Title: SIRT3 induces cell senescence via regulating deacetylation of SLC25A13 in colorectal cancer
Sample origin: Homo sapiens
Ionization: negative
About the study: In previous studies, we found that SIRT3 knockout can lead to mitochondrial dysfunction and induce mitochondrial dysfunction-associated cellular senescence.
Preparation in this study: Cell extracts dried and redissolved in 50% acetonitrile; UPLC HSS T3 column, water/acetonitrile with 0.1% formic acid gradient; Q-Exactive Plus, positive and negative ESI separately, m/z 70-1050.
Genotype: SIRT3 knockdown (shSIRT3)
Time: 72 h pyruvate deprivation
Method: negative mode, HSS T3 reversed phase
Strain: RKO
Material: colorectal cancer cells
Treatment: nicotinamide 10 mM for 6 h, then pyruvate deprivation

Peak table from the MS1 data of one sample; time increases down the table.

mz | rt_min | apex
112.9837 | 12.35 | 1.8e6
194.9722 | 12.35 | 2.9e5
272.2302 | 12.35 | 2.1e5
610.3337 | 12.37 | 2.0e6
101.9319 | 12.37 | 8.2e5
196.0236 | 12.37 | 4.5e5
345.2422 | 12.37 | 1.6e5
297.2422 | 12.38 | 2.1e6
299.2579 | 12.38 | 1.6e6
243.1953 | 12.38 | 1.3e6
506.3232 | 12.38 | 7.7e5
158.0706 | 12.38 | 7.3e5
409.2005 | 12.38 | 5.8e5
136.8898 | 12.38 | 5.3e5
384.1594 | 12.38 | 4.5e5
213.0138 | 12.38 | 3.4e5
724.5248 | 12.38 | 3.2e5
746.5081 | 12.38 | 3.1e5
374.1306 | 12.38 | 2.5e5
768.5483 | 12.38 | 2.0e5
287.2216 | 12.38 | 1.8e5
123.9002 | 12.38 | 1.7e5
115.9244 | 12.38 | 1.6e5
568.3233 | 12.40 | 7.3e5
594.3933 | 12.40 | 6.3e5
321.2422 | 12.40 | 4.6e5
371.1517 | 12.40 | 2.4e5
762.5030 | 12.40 | 1.8e5
255.2317 | 12.42 | 6.5e5
199.1324 | 12.42 | 2.5e5
552.2016 | 12.42 | 1.9e5
301.2373 | 12.42 | 1.9e5
153.0288 | 12.42 | 1.8e5
277.1433 | 12.43 | 1.1e6
528.3073 | 12.43 | 3.0e5
106.0429 | 12.43 | 2.0e5
293.2113 | 12.43 | 1.8e5
112.9837 | 12.47 | 1.9e6
183.9327 | 12.47 | 1.2e6
284.2220 | 12.48 | 1.5e6
